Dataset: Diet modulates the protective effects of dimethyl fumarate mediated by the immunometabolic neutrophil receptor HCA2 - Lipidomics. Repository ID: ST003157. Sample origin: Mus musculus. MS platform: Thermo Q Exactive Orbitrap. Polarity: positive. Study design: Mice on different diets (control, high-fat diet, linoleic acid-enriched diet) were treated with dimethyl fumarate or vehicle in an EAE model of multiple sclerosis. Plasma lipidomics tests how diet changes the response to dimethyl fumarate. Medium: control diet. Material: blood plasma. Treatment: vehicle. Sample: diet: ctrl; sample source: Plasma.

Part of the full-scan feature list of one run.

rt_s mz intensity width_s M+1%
799 781.559 3.3e5 32 -
799 968.712 3.3e5 11 67
799 1011.599 2.8e5 16 -
799 1037.378 2.6e5 32 165
802 746.571 3.1e6 14 46
802 798.638 2.9e6 23 47
802 1061.058 1.4e6 48 -
802 605.552 1.3e6 14 43
802 768.554 7.2e5 14 52
802 1077.076 5.6e5 31 -
802 790.537 3.9e5 11 63
802 837.682 3.8e5 16 -
802 1255.080 3.8e5 11 81
802 760.623 3.6e5 21 37
802 1048.399 2.6e5 39 -
805 667.528 3.3e6 16 46
805 1031.709 1.0e6 53 -
805 890.665 9.4e5 21 64
805 662.573 8.4e5 24 -
805 1046.049 7.3e5 103 -
805 1492.889 3.5e5 13 94
805 603.497 2.9e5 11 -
805 645.546 2.7e5 21 -
805 1008.363 2.6e5 45 -
805 1096.077 2.4e5 30 -
808 792.592 7.6e5 13 53
808 641.588 7.5e5 18 45
808 1470.908 6.0e5 13 89
808 942.697 4.1e5 13 64
808 1458.906 2.5e5 13 78
810 830.649 5.4e6 12 54
810 824.653 2.8e6 23 53
810 790.658 1.3e6 12 55
810 808.669 1.2e6 12 59
810 628.604 8.3e5 12 45
810 1496.924 4.5e5 14 80
810 1518.905 2.9e5 14 83
813 1032.044 9.6e5 68 45
813 629.513 6.0e5 16 40
813 548.505 4.9e5 13 34
813 553.460 4.6e5 13 36
815 872.655 2.6e6 17 54
815 1031.375 7.2e5 50 89
815 1032.714 4.8e5 65 40
815 894.638 4.7e5 23 51
815 569.435 2.9e5 10 -
817 1017.034 9.8e5 55 43
817 765.562 8.9e5 12 78
817 1017.369 8.5e5 59 -
817 1017.703 5.7e5 77 -
817 1047.728 4.2e5 48 95
817 1008.698 2.6e5 41 -
819 806.609 3.3e5 15 -
819 973.596 2.7e5 17 -
821 565.568 2.2e6 13 41
821 587.550 1.3e6 13 40
821 810.639 7.9e5 23 -
821 881.640 5.4e5 15 54
821 864.613 5.2e5 15 66
821 886.595 4.7e5 15 64
821 761.655 4.0e5 15 51
821 908.577 3.5e5 13 55
821 1108.567 2.4e5 36 -
823 665.588 1.4e6 15 47
823 852.645 2.8e5 23 -
825 831.696 2.1e6 17 51
825 936.607 3.1e5 17 52
828 846.638 1.1e7 21 57
828 868.621 2.5e6 17 56
828 889.641 1.1e6 17 52
828 853.682 5.6e5 17 57
828 805.638 5.3e5 15 32
828 855.624 4.5e5 15 52
828 860.579 4.2e5 17 50
828 1018.377 3.5e5 46 94
828 882.561 3.2e5 15 57
828 764.641 3.1e5 13 50
830 821.652 7.6e6 17 50
830 1002.359 7.6e5 59 100
830 756.592 7.1e5 15 53
830 988.018 5.8e5 50 -
830 639.572 4.8e5 23 51
830 1452.896 4.0e5 15 78
830 957.624 3.3e5 18 51
830 1025.617 2.5e5 20 48
833 1492.889 7.2e6 15 78
833 1487.934 5.9e6 15 80
833 866.668 2.3e6 13 53
833 1514.870 1.4e6 15 103
833 682.636 1.2e6 12 47
833 768.930 1.1e6 15 90
833 844.689 1.0e6 12 58
833 1582.858 6.9e5 15 83
833 835.667 6.3e5 28 41
833 1515.374 5.3e5 10 267
833 1503.879 3.0e5 10 147
833 664.625 2.5e5 12 -
833 964.731 2.4e5 12 -
833 1004.037 2.3e5 36 -
838 973.342 4.8e5 50 -
838 691.531 4.1e5 13 42
840 1010.725 6.8e5 11 69
840 987.683 6.7e5 54 38
840 798.601 4.1e5 23 -
840 629.513 3.2e5 13 44
841 776.619 2.4e6 20 46
841 780.593 2.3e6 12 51
841 693.544 1.6e6 12 45
841 667.529 1.5e6 15 41
841 830.608 1.3e6 12 53
841 805.681 9.4e5 18 52
841 829.682 6.4e5 18 59
841 802.577 4.8e5 15 51
841 688.589 4.5e5 12 54
841 824.557 4.2e5 12 50
841 896.653 3.8e5 23 55
841 662.574 3.6e5 12 -
841 852.591 3.2e5 15 59
841 591.572 2.9e5 18 38
841 1003.702 2.7e5 59 -
841 655.529 2.6e5 15 44
841 533.457 2.4e5 10 -
841 671.563 2.4e5 10 45
844 874.670 2.0e6 20 57
846 768.592 7.0e5 16 48
846 656.620 6.4e5 12 50
846 818.675 4.7e5 10 48
846 826.660 4.0e5 23 82
848 773.656 6.0e6 20 48
848 795.638 1.5e6 20 49
848 786.639 4.6e5 20 50
851 506.530 9.2e5 12 31
851 973.008 5.2e5 58 -
851 973.676 2.9e5 52 -
851 809.680 2.5e5 14 48
851 959.001 2.4e5 19 -
853 804.591 1.0e7 14 52
853 802.633 9.9e6 20 49
853 840.650 2.8e6 23 54
853 826.572 2.1e6 21 49
853 848.558 1.7e6 12 54
853 824.616 1.5e6 16 44
853 825.687 9.7e5 21 58
853 916.543 7.5e5 12 57
853 663.572 7.0e5 12 46
853 984.531 6.5e5 12 54
853 892.603 5.5e5 20 40
853 958.332 4.9e5 48 34
853 862.631 3.8e5 14 -
853 1052.517 3.3e5 12 60
853 864.650 2.7e5 14 53
856 870.635 2.5e6 16 55
856 862.593 6.5e5 16 41
856 857.638 6.0e5 19 53
856 884.574 5.6e5 13 48
856 938.622 4.6e5 21 68
856 888.646 4.5e5 14 -
858 866.663 3.5e6 21 56
858 818.645 1.6e6 18 55
858 840.611 6.7e5 16 51
858 873.266 3.2e5 11 -
860 875.265 4.4e5 9 60
860 778.655 4.3e5 11 54
860 874.265 4.0e5 9 -
860 796.669 2.7e5 8 59
860 1203.805 2.5e5 20 -
862 828.692 9.0e5 14 52
862 666.639 8.4e5 14 44
862 900.683 6.9e5 22 70
862 958.669 4.0e5 42 -
862 957.997 3.2e5 47 -
862 667.601 3.0e5 26 -
862 690.507 2.9e5 84 -
862 1181.827 2.7e5 9 -
862 804.669 2.3e5 13 -
864 822.635 7.8e6 17 56
864 641.586 2.7e6 22 47
864 832.620 1.1e6 12 36
864 663.452 8.5e5 29 55
864 844.618 8.2e5 20 56
864 685.551 4.9e5 113 50
864 1099.902 4.2e5 15 65
864 962.543 3.7e5 12 -
864 712.488 2.8e5 48 -
864 909.643 2.6e5 22 -
867 1078.973 1.1e7 10 77
867 569.432 9.4e6 15 40
867 531.477 9.1e6 12 36
867 782.605 8.5e6 12 48
867 1083.928 5.3e6 12 82
867 576.534 1.6e6 20 47
867 535.472 9.6e5 12 37
867 479.409 7.2e5 12 -
867 492.441 6.9e5 12 39
867 744.590 6.6e5 12 43
867 894.556 5.8e5 12 -
867 704.558 5.2e5 10 -
867 1121.964 3.4e5 11 -
867 912.605 2.6e5 19 65
867 401.341 2.5e5 10 -
